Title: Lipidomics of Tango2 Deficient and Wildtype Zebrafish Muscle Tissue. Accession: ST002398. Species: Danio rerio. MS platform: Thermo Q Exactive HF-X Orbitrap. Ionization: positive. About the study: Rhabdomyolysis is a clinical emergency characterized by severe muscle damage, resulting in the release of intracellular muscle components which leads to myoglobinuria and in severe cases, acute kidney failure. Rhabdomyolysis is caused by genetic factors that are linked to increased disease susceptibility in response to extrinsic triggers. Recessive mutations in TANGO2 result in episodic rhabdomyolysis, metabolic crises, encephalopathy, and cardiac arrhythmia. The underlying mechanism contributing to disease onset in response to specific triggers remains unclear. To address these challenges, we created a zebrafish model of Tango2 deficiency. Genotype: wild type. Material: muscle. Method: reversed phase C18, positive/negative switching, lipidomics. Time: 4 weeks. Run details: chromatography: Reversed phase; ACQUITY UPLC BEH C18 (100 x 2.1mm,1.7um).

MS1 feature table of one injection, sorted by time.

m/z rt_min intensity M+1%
823.6707 11.65 5.5e7 46
805.6811 11.65 4.6e7 55
686.5730 11.67 9.3e7 47
669.5465 11.67 7.2e7 48
341.3055 11.67 5.4e7 24
565.5677 11.72 1.3e8 40
831.6965 11.72 3.9e7 54
797.6549 11.72 3.8e7 49
802.6336 11.74 3.4e8 51
656.6200 11.74 6.1e7 47
638.6096 11.74 3.5e7 43
799.6701 11.76 7.7e7 49
916.6807 11.76 6.7e7 61
773.6551 11.83 2.7e8 -
890.6655 11.83 5.2e7 56
774.6407 11.85 2.1e8 44
828.6497 11.85 8.3e7 50
798.6020 11.85 4.7e7 49
667.5284 11.90 9.4e7 44
662.5730 11.90 6.9e7 42
645.5465 11.90 6.1e7 46
341.3056 11.90 5.8e7 24
577.5200 11.94 1.6e8 42
339.2898 11.94 1.3e8 23
617.5126 11.94 1.2e8 41
313.2740 11.94 8.9e7 20
603.5356 11.94 8.1e7 45
643.5282 11.94 5.7e7 46
612.5572 11.94 5.1e7 43
551.5043 11.94 4.8e7 40
730.5757 11.97 3.7e7 46
842.6647 11.99 2.9e8 54
816.6490 12.04 5.6e8 53
790.6331 12.04 3.2e8 50
1020.7433 12.06 4.7e8 70
670.6349 12.06 7.8e7 46
854.6695 12.06 5.7e7 55
652.6243 12.06 4.0e7 49
832.6880 12.06 3.8e7 55
813.6857 12.08 9.4e8 52
868.6801 12.08 1.6e8 53
835.6671 12.08 5.8e7 52
819.6958 12.08 4.8e7 57
1046.7589 12.13 1.2e8 70
787.6701 12.15 7.6e8 51
809.6512 12.15 4.4e7 52
628.6035 12.17 5.1e7 47
576.5722 12.19 3.8e7 43
827.7017 12.26 7.3e7 55
856.6801 12.28 3.7e7 56
647.5620 12.31 4.5e7 44
804.6493 12.33 1.6e8 49
830.6649 12.33 1.0e8 50
815.7015 12.33 3.9e7 -
684.6509 12.35 6.0e7 45
868.6841 12.35 5.6e7 54
666.6400 12.35 4.6e7 48
593.5990 12.40 6.0e7 40
801.6861 12.44 3.2e8 51
860.6776 12.51 6.9e7 60
886.6932 12.53 7.6e7 63
870.6960 12.55 3.4e8 55
605.5511 12.55 4.5e7 47
1048.7746 12.58 5.4e7 71
818.6645 12.60 1.2e8 49
844.6803 12.62 3.4e8 53
896.7107 12.62 4.7e7 57
698.6664 12.62 4.4e7 50
841.7171 12.65 1.2e8 55
630.6193 12.71 1.8e8 48
912.7093 12.71 6.3e7 65
654.6394 12.71 6.1e7 44
810.6840 12.71 3.7e7 57
815.7014 12.74 2.9e8 52
862.6930 12.74 8.2e7 59
604.6035 12.78 1.2e8 45
628.6224 12.78 3.7e7 43
888.7086 12.85 6.4e8 62
893.6638 12.85 1.0e8 63
593.4570 12.85 8.1e7 41
595.4725 12.85 7.0e7 43
871.6818 12.85 6.9e7 63
909.6378 12.85 4.9e7 61
858.6953 12.87 5.2e7 56
938.7246 12.89 5.7e7 68
914.7244 13.03 2.8e8 65
919.6797 13.03 5.1e7 63
618.6190 13.05 8.9e7 46
964.7401 13.05 5.9e7 69
898.7277 13.07 8.6e7 60
1014.7556 13.10 5.9e7 77
846.6952 13.12 4.1e7 -
872.7110 13.14 2.5e8 -
682.6718 13.14 4.0e7 45
890.7239 13.16 1.7e9 63
595.4723 13.16 5.0e8 42
895.6788 13.16 2.1e8 64
874.7014 13.16 1.5e8 33
911.6528 13.16 8.9e7 62
946.7493 13.16 4.3e7 65
940.7394 13.19 1.6e8 69
990.7554 13.23 8.6e7 72
658.6499 13.23 6.3e7 47
843.7324 13.23 3.6e7 58
1040.7710 13.25 5.7e7 80
632.6345 13.30 1.1e8 47
852.7083 13.34 1.0e8 59
864.7085 13.36 2.0e8 59
838.6926 13.36 6.9e7 62
599.5038 13.36 3.6e7 41
916.7395 13.39 3.3e8 66
921.6949 13.39 4.5e7 70
966.7555 13.43 2.1e8 68
1016.7710 13.43 3.9e7 75
840.7080 13.48 2.0e8 59
571.4724 13.48 1.2e8 42
871.6791 13.48 7.6e7 63
878.7238 13.48 7.3e7 64
849.6972 13.48 6.4e7 69
545.4568 13.48 4.4e7 41
892.7393 13.52 1.5e9 64
597.4877 13.52 3.0e8 43
595.4723 13.52 1.9e8 44
875.7125 13.52 1.8e8 66
897.6944 13.52 1.5e8 60
913.6684 13.52 6.1e7 60
942.7548 13.57 3.2e8 65
992.7708 13.59 3.5e8 72
900.7434 13.59 7.2e7 67
647.5034 13.59 5.7e7 47
854.7237 13.61 2.5e8 62
559.4722 13.61 6.7e7 41
904.7393 13.63 7.1e7 59
828.7080 13.63 3.9e7 55
866.7238 13.66 6.1e8 61
593.4567 13.66 1.2e8 45
880.7392 13.70 2.5e8 62
585.4879 13.70 5.3e7 41
954.7554 13.75 4.5e7 63
621.4878 13.75 4.0e7 46
816.7076 13.77 1.1e8 59
790.6923 13.77 4.4e7 54
918.7547 13.79 7.8e8 63
923.7099 13.79 8.1e7 65
901.7243 13.79 6.6e7 67
619.4719 13.79 4.5e7 47
968.7704 13.81 2.8e8 68
842.7232 13.81 2.7e8 59
930.7546 13.81 5.9e7 59
942.7545 13.84 3.4e8 66
547.4723 13.84 4.7e7 38
597.4875 13.86 1.9e8 42
647.5032 13.88 5.2e7 48
894.7549 13.90 3.5e9 64
599.5033 13.90 7.3e8 43
944.7703 13.90 6.9e8 68
877.7281 13.90 4.1e8 63
899.7098 13.90 2.0e8 62
915.6841 13.90 7.1e7 68
927.7426 13.90 5.5e7 62
949.7258 13.90 4.1e7 65
883.7361 13.90 3.9e7 57
868.7393 13.92 1.5e9 63
595.4722 13.92 5.0e8 43
573.4878 13.92 3.8e8 39
851.7125 13.92 2.0e8 61
873.6942 13.92 9.6e7 65
645.4879 13.95 4.0e7 41
968.7707 13.97 4.3e8 71
994.7863 13.97 2.6e8 69
863.6911 13.97 1.6e8 66
956.7710 13.97 5.7e7 68
649.5191 13.97 5.1e7 44
830.7234 13.99 1.1e8 58
804.7078 13.99 3.7e7 61
882.7552 14.04 5.8e8 62
587.5036 14.04 1.2e8 44
865.7296 14.04 7.0e7 -
887.7104 14.04 5.3e7 61
856.7393 14.06 2.9e8 57
906.7549 14.06 1.4e8 63
561.4881 14.06 4.9e7 37
932.7709 14.08 1.4e8 66
982.7867 14.10 1.1e8 70
1022.8181 14.10 4.3e7 76
970.7865 14.13 2.0e8 67
792.7080 14.13 7.6e7 58
621.4881 14.13 6.4e7 49
819.7915 14.15 5.6e7 64
547.4726 14.17 5.6e7 42
844.7393 14.19 9.1e8 59
571.4723 14.19 2.2e8 40
549.4880 14.19 1.4e8 40
545.4567 14.19 7.9e7 38
827.7129 14.19 7.0e7 59
849.6946 14.19 6.3e7 57
599.5035 14.21 5.5e8 41
818.7236 14.21 2.0e8 59
917.6995 14.21 4.9e7 63
523.4724 14.21 4.7e7 37
896.7705 14.24 2.5e9 64
870.7550 14.24 1.8e9 62
597.4879 14.24 4.4e8 44
601.5190 14.24 3.8e8 42
879.7438 14.24 2.7e8 70
573.4880 14.24 2.5e8 45
853.7284 14.24 2.0e8 59
901.7255 14.24 1.6e8 57
875.7104 14.24 1.0e8 63
885.7617 14.24 3.6e7 -
946.7863 14.26 8.6e8 65
575.5036 14.26 3.3e8 39
929.7581 14.26 6.5e7 73
951.7417 14.26 4.7e7 61
958.7867 14.26 3.7e7 -
920.7706 14.28 1.1e9 65
903.7409 14.28 1.1e8 65
647.5035 14.28 9.9e7 41
925.7259 14.28 7.2e7 61
972.8010 14.30 1.6e8 68
623.5035 14.30 1.2e8 43
832.7392 14.33 3.2e8 56
559.4722 14.33 1.1e8 39
537.4880 14.33 6.4e7 36
806.7235 14.33 6.1e7 51
841.7284 14.33 4.6e7 70
595.4723 14.35 9.4e7 43
587.5035 14.37 6.4e7 45
561.4882 14.37 5.4e7 44
884.7703 14.39 6.4e8 60
858.7550 14.39 6.1e8 61
934.7862 14.39 2.4e8 68
908.7705 14.39 1.8e8 64
996.8022 14.39 1.3e8 71
589.5192 14.39 1.1e8 40
563.5036 14.39 9.6e7 40
585.4879 14.39 8.7e7 42
867.7437 14.39 5.8e7 -
863.7102 14.39 4.7e7 55
889.7253 14.39 4.5e7 65
998.8161 14.44 1.1e8 67
1024.8328 14.44 5.8e7 75
960.8030 14.44 5.0e7 66
951.7993 14.44 3.7e7 -
794.7235 14.48 1.3e8 50
521.4566 14.48 6.2e7 35
495.4408 14.48 4.7e7 31
549.4881 14.50 1.6e8 44
547.4723 14.50 1.1e8 37
851.7101 14.50 5.1e7 -
768.7076 14.50 5.0e7 58
820.7392 14.53 2.8e8 59
523.4725 14.53 7.0e7 42
575.5036 14.55 4.5e8 39
601.5187 14.55 4.4e8 40
847.8219 14.55 7.7e7 59
591.5824 14.55 3.5e7 40
898.7861 14.57 3.4e9 64
599.5036 14.57 1.2e9 44
603.5349 14.57 3.8e8 41
855.7441 14.57 2.8e8 57
881.7594 14.57 2.7e8 -
903.7413 14.57 1.7e8 61
919.7156 14.57 4.7e7 68
872.7708 14.59 3.2e9 61
877.7259 14.59 1.5e8 63
893.6998 14.59 4.4e7 68
922.7863 14.62 8.9e8 65
846.7551 14.62 8.9e8 59
573.4880 14.62 5.8e8 43
577.5193 14.62 4.7e8 40
649.5194 14.62 7.0e7 49
829.7283 14.62 6.4e7 54
551.5038 14.64 2.0e8 39
974.8181 14.64 1.2e8 72
623.5037 14.64 1.1e8 44
927.7414 14.64 5.2e7 58
948.8021 14.66 5.2e8 68
625.5193 14.66 7.2e7 -
931.7741 14.66 4.6e7 -
808.7396 14.68 1.2e8 52
589.5195 14.68 9.3e7 44
535.4725 14.68 4.9e7 33
886.7866 14.71 9.9e8 62
860.7711 14.71 8.9e8 61
587.5037 14.71 2.1e8 42
591.5351 14.71 1.4e8 43
563.5039 14.71 1.2e8 41
891.7414 14.71 7.2e7 69
869.7600 14.71 7.0e7 -
865.7261 14.71 6.7e7 57
782.7236 14.71 5.1e7 58
369.3518 14.71 4.1e7 29
1000.8329 14.71 3.7e7 69
834.7552 14.73 3.3e8 58
936.8022 14.73 2.3e8 70
561.4881 14.73 1.2e8 43
565.5195 14.73 1.2e8 38
537.4883 14.73 8.1e7 39
843.7445 14.73 4.2e7 -
925.8052 14.75 3.0e8 -
910.7865 14.75 2.8e8 64
912.8012 14.75 2.1e8 -
962.8181 14.75 4.7e7 70
929.7562 14.75 3.6e7 60
913.8059 14.82 1.2e8 -
829.7990 14.86 6.2e8 56
822.7551 14.86 4.8e8 57
570.5475 14.86 4.0e8 40
549.4881 14.86 3.8e8 40
523.4725 14.86 2.4e8 38
828.7917 14.86 3.9e7 -
601.5193 14.88 1.0e9 43
577.5192 14.88 6.4e8 40
603.5347 14.88 4.5e8 41
879.7417 14.88 1.7e8 59
796.7394 14.88 1.4e8 55
874.7866 14.91 2.7e9 60
848.7709 14.91 1.4e9 60
575.5036 14.91 1.0e9 40
857.7595 14.91 7.6e7 73
895.7155 14.91 4.1e7 68
926.8167 14.93 4.8e8 62
551.5038 14.93 3.3e8 39
853.7260 14.93 8.5e7 54
909.7870 14.93 3.5e7 -
627.5349 14.95 1.1e8 47
631.5663 14.95 4.4e7 51
900.8021 14.97 2.4e9 64
599.5038 14.97 3.0e8 41
883.7753 14.97 1.6e8 66
905.7572 14.97 1.3e8 64
921.7313 14.97 4.6e7 58
950.8179 15.00 4.6e8 67
605.5505 15.00 2.9e8 42
573.4881 15.00 1.8e8 40
976.8339 15.00 1.1e8 69
933.7896 15.00 4.6e7 -
955.7731 15.00 3.5e7 59
579.5350 15.02 2.0e8 40
1002.8495 15.02 4.9e7 76
651.5350 15.02 4.0e7 56
862.7869 15.04 8.7e8 60
589.5195 15.04 2.4e8 43
565.5196 15.04 1.3e8 -
978.8482 15.04 9.6e7 -
867.7418 15.04 7.2e7 58
836.7710 15.06 5.2e8 57
563.5038 15.06 3.0e8 38
591.5351 15.06 1.3e8 45
916.8266 15.06 4.5e7 -
841.7259 15.06 3.8e7 56
888.8025 15.08 6.9e8 61
537.4882 15.08 2.1e8 37
810.7552 15.08 2.1e8 53
893.7573 15.08 6.3e7 66
615.5350 15.08 3.9e7 43
566.5230 15.11 5.2e7 -
593.5505 15.11 4.8e7 41
587.5039 15.11 4.2e7 38
938.8163 15.13 1.1e8 62
914.8181 15.15 1.7e8 67
964.8339 15.17 6.2e7 66
940.8321 15.20 8.8e7 65
1163.0899 15.20 8.0e7 82
861.7911 15.20 4.9e7 -
902.8178 15.22 1.6e9 64
603.5350 15.22 1.3e9 42
881.7574 15.22 1.6e8 61
907.7726 15.22 1.0e8 -
990.8486 15.22 5.6e7 63
897.7312 15.22 4.9e7 69
923.7469 15.22 3.5e7 64
876.8023 15.24 2.5e9 61
577.5193 15.26 1.7e9 40
850.7866 15.26 1.7e9 59
855.7420 15.26 1.1e8 58
629.5508 15.26 1.1e8 43
885.7910 15.26 3.6e7 -
551.5038 15.28 8.2e8 39
824.7710 15.28 6.2e8 56
605.5489 15.28 2.7e8 41
905.8290 15.28 7.9e7 -
908.7757 15.28 6.7e7 -
576.5073 15.31 1.0e8 -
829.7265 15.31 3.7e7 59
928.8333 15.33 3.3e8 64
864.8025 15.37 8.1e8 58
591.5352 15.37 3.3e8 42
978.8496 15.37 1.4e8 70
1004.8650 15.37 5.5e7 73
633.5820 15.37 5.2e7 45
838.7869 15.40 4.2e8 59
565.5196 15.40 3.8e8 40
954.8485 15.40 1.4e8 64
607.5662 15.40 6.8e7 42
890.8182 15.42 5.8e8 63
980.8633 15.44 6.9e7 68
895.7731 15.44 5.9e7 74
589.5196 15.44 5.8e7 44
